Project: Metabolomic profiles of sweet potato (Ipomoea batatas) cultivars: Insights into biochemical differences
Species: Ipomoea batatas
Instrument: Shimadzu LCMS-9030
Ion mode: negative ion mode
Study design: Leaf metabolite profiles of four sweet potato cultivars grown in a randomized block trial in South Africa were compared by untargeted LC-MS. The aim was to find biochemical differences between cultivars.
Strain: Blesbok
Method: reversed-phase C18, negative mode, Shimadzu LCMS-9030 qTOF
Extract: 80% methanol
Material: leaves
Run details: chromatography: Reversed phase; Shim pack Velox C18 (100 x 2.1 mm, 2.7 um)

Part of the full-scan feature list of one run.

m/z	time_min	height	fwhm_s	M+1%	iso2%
219.845	0.49	1.2e3	1	-	-
162.839	0.49	1.1e3	1	-	-
160.842	0.49	1.6e3	1	-	-
226.966	0.50	1.7e3	1	-	-
408.935	0.50	1.0e3	1	-	-
275.906	0.50	1.3e3	1	-	-
288.937	0.50	8.5e2	4	-	-
380.927	0.50	2.0e3	1	-	-
494.909	0.50	2.0e3	2	-	-
376.910	0.50	1.9e3	2	-	-
322.942	0.50	1.8e3	1	-	-
340.946	0.50	1.8e3	1	-	-
402.918	0.50	1.3e3	3	-	-
389.888	0.50	1.3e3	2	-	-
458.870	0.50	1.1e3	2	-	-
381.928	0.50	9.2e2	1	-	-
304.909	0.50	9.2e2	2	-	-
323.943	0.50	8.2e2	2	-	-
378.908	0.51	2.0e3	1	36	-
382.925	0.51	1.2e3	1	-	-
234.935	0.51	1.2e3	2	-	-
454.928	0.51	1.1e3	2	-	-
377.912	0.51	1.0e3	2	-	-
289.948	0.51	8.8e2	2	-	-
504.875	0.51	8.1e2	1	-	-
418.890	0.51	1.9e3	2	37	-
495.910	0.51	1.3e3	2	-	-
496.907	0.51	1.2e3	1	-	-
462.897	0.51	9.2e2	1	-	-
702.886	0.52	1.9e3	2	59	-
655.885	0.52	1.3e3	2	-	-
859.859	0.52	1.0e3	1	-	-
615.902	0.52	8.7e2	1	-	-
330.950	0.52	8.5e2	2	-	-
541.903	0.52	3.4e3	3	-	-
587.907	0.52	2.7e3	2	-	-
515.906	0.52	2.4e3	2	-	-
760.877	0.52	2.0e3	2	-	-
646.895	0.52	1.6e3	2	55	-
361.944	0.52	1.5e3	3	-	-
788.871	0.52	1.5e3	2	79	54
654.884	0.52	1.4e3	2	-	-
559.912	0.52	1.3e3	1	-	-
700.885	0.52	1.1e3	1	-	-
701.889	0.52	1.1e3	1	76	-
872.857	0.52	1.0e3	1	80	-
745.875	0.52	9.4e2	1	64	-
803.867	0.52	9.1e2	1	-	-
744.874	0.52	8.8e2	1	-	-
628.888	0.52	2.5e3	2	61	71
560.909	0.52	2.2e3	2	45	-
516.902	0.52	2.2e3	2	47	34
902.851	0.52	2.0e3	1	70	63
627.889	0.52	1.8e3	2	-	-
758.877	0.52	1.7e3	1	-	-
656.883	0.52	1.7e3	2	57	56
787.872	0.52	1.5e3	2	-	-
930.848	0.52	1.5e3	1	87	75
732.881	0.52	1.4e3	1	47	-
988.837	0.52	1.4e3	1	75	-
674.887	0.52	1.3e3	1	65	55
987.837	0.52	1.2e3	1	-	-
617.902	0.52	9.5e2	1	-	-
362.942	0.52	9.2e2	2	-	-
815.865	0.52	9.0e2	1	99	-
484.909	0.52	8.3e2	2	-	-
873.852	0.53	2.1e3	1	87	67
759.875	0.53	2.1e3	1	-	-
730.882	0.53	1.8e3	1	72	-
845.859	0.53	1.8e3	1	80	-
901.850	0.53	1.5e3	1	-	-
786.867	0.53	1.4e3	1	-	-
900.851	0.53	1.1e3	1	-	-
616.900	0.53	1.1e3	1	-	-
762.876	0.53	9.6e2	1	-	-
614.898	0.53	9.2e2	1	-	-
626.886	0.53	2.0e3	2	-	-
731.878	0.53	1.1e3	2	-	-
758.858	0.54	2.0e3	1	-	-
872.838	0.54	1.7e3	1	-	-
756.828	0.54	2.2e3	1	-	-
511.884	0.54	1.6e3	1	-	-
674.866	0.54	1.5e3	1	-	-
757.846	0.54	1.3e3	1	-	-
624.863	0.54	1.2e3	1	-	-
625.865	0.54	8.3e2	1	-	-
396.901	0.54	2.9e3	1	36	49
510.881	0.54	2.4e3	1	-	-
470.901	0.54	2.4e3	2	-	-
671.865	0.54	2.3e3	1	-	-
471.903	0.54	1.4e3	1	-	-
446.904	0.54	1.1e3	1	-	-
526.867	0.55	2.5e3	1	55	76
668.844	0.55	1.8e3	1	61	-
216.969	0.55	1.2e3	3	-	-
278.916	0.55	1.2e3	1	-	-
424.908	0.55	1.1e3	1	-	-
476.858	0.55	1.1e3	1	-	-
200.974	0.55	8.4e2	3	-	-
356.921	0.55	3.3e3	1	34	42
276.956	0.55	3.1e3	3	-	-
638.825	0.55	2.8e3	1	55	-
612.824	0.55	1.6e3	1	-	-
610.828	0.55	1.6e3	1	-	-
130.983	0.55	1.3e3	4	-	-
594.846	0.55	1.0e3	1	-	-
644.784	0.55	9.1e2	1	-	-
546.835	0.55	8.3e2	1	-	-
478.856	0.55	8.2e2	1	-	-
722.785	0.55	1.9e3	1	-	-
724.786	0.55	1.9e3	1	-	-
446.840	0.55	1.3e3	2	-	-
444.879	0.55	1.2e3	1	-	-
608.805	0.56	2.6e3	1	41	96
432.851	0.56	1.5e3	1	-	-
148.949	0.56	1.4e3	2	-	-
382.135	0.56	1.4e3	2	-	-
692.769	0.56	1.3e3	1	-	-
226.966	0.56	9.8e2	1	-	-
494.824	0.56	9.5e2	1	-	-
682.740	0.56	8.8e2	1	-	-
614.763	0.56	8.2e2	2	-	-
248.897	0.56	8.2e2	1	-	-
400.834	0.56	2.0e3	1	-	-
430.854	0.56	1.5e3	1	-	-
514.816	0.56	1.3e3	1	-	-
402.832	0.56	1.1e3	1	-	-
598.777	0.56	1.0e3	1	-	-
684.735	0.56	1.0e3	1	-	-
416.822	0.56	8.7e2	2	-	-
175.968	0.56	2.8e3	2	16	-
128.959	0.56	2.4e3	2	-	-
328.900	0.56	1.7e3	1	-	-
259.930	0.56	1.7e3	2	-	-
296.883	0.56	1.5e3	1	-	-
316.872	0.56	1.4e3	1	-	-
457.873	0.56	1.3e3	2	-	-
541.834	0.56	9.6e2	1	-	-
234.908	0.56	8.5e2	1	-	-
625.795	0.56	8.5e2	1	-	-
318.871	0.56	8.2e2	1	-	-
380.844	0.56	8.1e2	1	-	-
343.892	0.57	2.1e3	2	-	-
429.852	0.57	1.2e3	1	-	-
232.911	0.57	1.2e3	1	-	-
444.844	0.57	1.6e3	2	-	-
313.873	0.57	1.1e3	2	-	-
401.017	0.57	1.1e3	2	-	-
415.146	0.57	3.4e3	2	24	-
145.949	0.57	2.4e3	2	-	-
417.825	0.57	1.4e3	2	-	-
419.822	0.57	1.1e3	1	-	-
545.114	0.58	1.5e3	2	-	-
462.156	0.58	2.1e3	3	-	-
461.047	0.58	2.6e3	2	-	-
299.098	0.58	1.9e3	3	-	-
225.061	0.59	3.4e3	4	-	-
253.093	0.59	1.4e3	5	-	-
463.045	0.59	1.3e3	2	-	-
135.921	0.59	1.2e3	3	-	-
192.959	0.59	1.2e3	3	-	-
306.939	0.59	9.4e2	2	-	-
275.017	0.59	8.4e2	1	-	-
217.030	0.59	2.3e3	5	-	-
371.120	0.59	2.7e3	2	26	-
488.067	0.59	2.3e3	2	-	-
446.152	0.59	1.9e3	1	-	-
561.998	0.59	9.3e2	2	-	-
460.168	0.59	8.4e2	1	-	-
209.949	0.60	2.5e3	1	-	-
447.137	0.60	1.5e3	1	-	-
289.070	0.60	1.2e3	3	-	-
367.106	0.60	1.1e3	1	-	-
421.076	0.60	2.8e3	2	-	-
161.045	0.60	2.6e3	5	-	-
339.017	0.60	2.0e3	2	-	-
276.033	0.60	1.8e3	2	-	-
146.046	0.60	1.5e3	5	-	-
453.016	0.60	1.1e3	6	-	-
285.973	0.60	8.8e2	4	-	-
607.210	0.60	2.1e3	4	-	-
316.089	0.60	2.0e3	4	-	-
418.008	0.60	9.0e2	12	-	-
488.164	0.60	8.8e2	3	-	-
478.038	0.61	2.7e3	5	-	-
451.019	0.61	1.4e3	5	-	-
480.036	0.61	1.3e3	4	-	-
236.005	0.61	1.1e3	7	-	-
401.131	0.61	8.5e2	4	-	-
195.051	0.62	1.5e3	4	-	-
507.157	0.62	1.9e3	3	-	-
578.989	0.62	1.1e3	4	-	-
430.879	0.63	2.7e3	6	-	-
254.052	0.63	2.7e3	5	-	-
363.034	0.63	1.6e3	4	-	-
384.123	0.63	1.2e3	4	-	-
531.831	0.63	9.5e2	4	-	-
475.131	0.63	2.4e3	4	-	-
645.026	0.63	8.2e2	4	-	-
383.084	0.63	3.2e3	6	27	-
254.016	0.63	2.1e3	7	-	-
239.077	0.63	1.3e3	15	-	-
267.072	0.63	1.1e3	7	-	-
245.043	0.63	8.2e2	9	-	-
165.040	0.64	2.6e3	4	-	-
233.966	0.64	1.7e3	5	-	-
597.868	0.64	9.8e2	7	-	-
672.045	0.65	1.8e3	6	-	-
421.040	0.65	1.5e3	4	-	-
365.077	0.65	1.3e3	4	-	-
259.023	0.65	8.9e2	7	-	-
453.107	0.65	2.5e3	5	-	-
528.143	0.65	2.0e3	4	39	-
391.106	0.65	1.6e3	3	-	-
435.125	0.65	9.1e2	3	-	-
268.031	0.65	8.9e2	6	-	-
432.877	0.65	8.6e2	6	-	-
497.919	0.66	9.2e2	5	-	-
241.012	0.66	8.5e2	7	-	-
189.939	0.66	8.3e2	8	-	-
291.971	0.66	2.5e3	9	-	-
181.072	0.66	1.1e3	9	-	-
400.954	0.67	1.6e3	7	-	-
682.947	0.67	1.1e3	6	-	-
584.995	0.67	9.1e2	9	-	-
331.927	0.67	8.7e2	7	-	-
304.991	0.67	8.6e2	7	-	-
333.062	0.67	2.9e3	5	-	-
571.093	0.67	2.4e3	11	30	-
275.022	0.67	1.5e3	3	-	-
145.014	0.67	1.4e3	7	-	-
404.219	0.67	8.6e2	2	-	-
193.024	0.67	3.2e3	9	-	-
191.129	0.67	1.6e3	7	-	-
415.006	0.67	1.2e3	6	-	-
666.960	0.67	8.3e2	5	-	-
547.039	0.68	2.0e3	8	-	-
559.912	0.68	1.2e3	7	-	-
191.336	0.68	8.5e2	2	-	-
457.879	0.68	1.1e3	6	-	-
134.017	0.68	1.3e3	5	-	-
764.855	0.68	1.3e3	6	-	-
226.997	0.68	9.7e2	7	-	-
498.914	0.69	1.5e3	6	-	-
356.927	0.69	1.2e3	12	-	-
586.910	0.69	9.6e2	8	-	-
364.900	0.69	1.4e3	7	-	-
956.882	0.69	1.0e3	6	-	-
332.068	0.69	8.3e2	4	-	-
313.943	0.69	1.0e3	2	-	-
452.962	0.69	9.6e2	5	-	-
712.915	0.69	9.0e2	6	-	-
726.899	0.70	2.0e3	7	35	-
384.967	0.70	1.2e3	6	-	-
824.869	0.70	1.2e3	6	-	-
644.989	0.70	1.2e3	6	-	-
940.898	0.70	1.1e3	7	-	-
591.047	0.70	1.0e3	5	-	-
459.963	0.71	2.3e3	7	-	-
594.884	0.71	2.1e3	5	-	-
690.942	0.71	1.4e3	7	-	-
902.942	0.71	1.1e3	6	-	-
219.015	0.71	9.6e2	14	-	-
710.915	0.71	1.8e3	7	-	-
470.959	0.71	9.9e2	9	-	-
684.957	0.71	8.5e2	8	-	-
129.019	0.72	2.6e3	13	-	-
433.003	0.72	2.4e3	7	-	-
578.902	0.72	1.5e3	6	-	-
275.986	0.72	1.3e3	10	-	-
808.887	0.72	1.2e3	4	-	-
942.899	0.72	8.3e2	1	-	-
918.926	0.72	1.5e3	6	37	-
786.912	0.72	1.0e3	5	-	-
652.987	0.72	9.6e2	5	-	-
460.959	0.73	2.8e3	7	-	-
473.915	0.73	2.3e3	8	-	-
540.945	0.73	1.9e3	7	-	-
444.972	0.73	1.8e3	6	-	-
191.423	0.73	1.1e3	2	-	-
673.960	0.73	1.1e3	7	-	-
674.957	0.73	1.5e3	4	-	-
629.004	0.73	1.2e3	8	-	-
689.946	0.73	1.1e3	7	-	-
417.018	0.73	1.1e3	9	-	-
711.916	0.73	8.3e2	2	-	-
326.944	0.74	2.3e3	7	-	-
635.003	0.74	2.1e3	6	41	35
480.934	0.74	1.7e3	8	-	-
318.971	0.74	1.4e3	11	-	-
656.979	0.74	8.6e2	5	-	-
570.928	0.74	8.4e2	3	-	-
597.043	0.74	1.1e3	4	-	-
435.959	0.75	2.9e3	10	-	-
443.975	0.75	1.6e3	9	-	-
191.118	0.75	2.8e3	5	-	-
454.974	0.75	9.0e2	8	-	-
452.967	0.76	8.2e2	2	-	-
502.988	0.76	1.1e3	10	-	-
565.049	0.76	8.6e2	15	-	-
371.883	0.76	1.5e3	14	-	-
558.928	0.76	9.5e2	6	-	-
436.964	0.77	9.2e2	11	-	-
134.047	0.77	9.2e2	9	-	-
513.115	0.77	1.4e3	9	-	-
302.986	0.77	1.2e3	4	-	-
191.156	0.77	9.8e2	1	-	-
205.035	0.78	1.8e3	13	-	-
313.950	0.78	8.4e2	1	-	-
147.030	0.79	1.6e3	8	-	-
586.049	0.79	9.4e2	10	-	-
340.946	0.79	8.0e2	4	-	-
318.058	0.80	1.1e3	17	-	-
459.136	0.80	1.5e3	5	-	-
117.019	0.80	1.4e3	5	-	-
310.968	0.81	8.2e2	10	-	-
333.927	0.81	1.4e3	13	-	-
432.108	0.81	1.2e3	10	-	-
453.106	0.83	1.6e3	9	-	-
484.016	0.83	1.3e3	13	-	-
347.021	0.83	1.1e3	1	-	-
340.950	0.83	9.8e2	4	-	-
275.991	0.83	9.2e2	4	-	-
337.045	0.83	8.1e2	7	-	-
505.142	0.84	1.2e3	11	-	-
342.113	0.84	1.1e3	10	-	-
421.040	0.84	9.2e2	9	-	-
415.146	0.85	1.4e3	12	-	-
440.081	0.85	9.4e2	13	-	-
462.155	0.87	1.1e3	8	-	-
388.118	0.87	2.6e3	15	-	-
289.937	0.88	8.3e2	20	-	-
370.087	0.89	8.8e2	8	-	-
389.119	0.91	9.7e2	11	-	-
355.125	0.92	1.2e3	6	-	-
471.076	0.92	1.2e3	13	-	-
422.095	0.92	9.0e2	10	-	-
360.102	0.94	1.2e3	7	-	-
301.093	0.94	1.0e3	5	-	-
501.147	0.94	1.0e3	11	-	-
309.118	0.95	1.5e3	13	-	-
243.052	0.96	8.6e2	4	-	-
411.025	0.96	8.5e2	10	-	-
372.103	0.97	1.3e3	11	-	-
159.030	0.98	2.1e3	8	-	-
381.014	0.99	9.0e2	15	-	-
362.073	1.01	8.4e2	9	-	-
311.077	1.03	1.2e3	9	-	-
405.108	1.04	9.5e2	4	-	-
345.083	1.04	1.4e3	4	-	-
395.030	1.06	3.2e3	12	-	-
282.010	1.06	1.6e3	11	-	-
273.002	1.07	1.3e3	14	-	-
429.089	1.09	9.7e2	13	-	-
164.072	1.11	1.8e3	6	-	-
300.021	1.11	2.0e3	10	-	-
455.102	1.12	8.8e2	24	-	-
316.076	1.13	1.5e3	9	-	-
325.114	1.13	1.0e3	7	-	-
383.060	1.16	1.3e3	7	-	-
417.200	1.19	9.5e2	9	-	-
333.082	1.21	9.2e2	4	-	-
342.092	1.22	9.7e2	14	-	-
503.141	1.25	2.2e3	12	-	-
299.078	1.27	2.7e3	10	25	-
311.078	1.27	9.4e2	11	-	-
431.119	1.30	1.2e3	19	-	-
374.073	1.30	1.3e3	8	-	-
353.211	1.30	2.9e3	1	-	-
178.994	1.31	9.0e2	2	-	-
353.590	1.33	9.3e2	4	-	-
567.098	1.34	9.1e2	15	-	-
353.691	1.35	8.7e2	3	-	-
709.189	1.35	1.1e3	2	-	-
353.510	1.36	1.3e3	2	-	-
391.044	1.36	3.2e3	17	-	-
495.995	1.36	2.4e3	18	42	-
329.088	1.36	1.1e3	15	-	-
178.989	1.37	1.4e3	3	-	-
438.065	1.37	1.5e3	13	-	-
218.103	1.37	2.9e3	9	-	-
434.103	1.38	1.4e3	9	-	-
481.037	1.38	8.4e2	2	-	-
370.087	1.39	1.3e3	15	-	-
354.434	1.39	8.6e2	13	-	-
658.157	1.39	8.1e2	10	-	-
353.950	1.40	8.1e2	4	-	-
353.437	1.40	1.1e3	2	-	-
353.606	1.42	1.4e3	1	-	-
353.517	1.42	9.0e2	1	-	-
353.384	1.42	8.7e2	3	-	-
353.333	1.44	1.1e3	4	-	-
354.326	1.44	9.5e2	16	-	-
353.759	1.44	9.4e2	1	-	-
353.675	1.44	1.5e3	2	-	-
413.044	1.44	8.8e2	17	-	-
353.916	1.44	8.4e2	1	-	-
178.992	1.45	1.9e3	4	-	-
353.481	1.45	9.8e2	3	-	-
203.083	1.45	2.3e3	10	-	-
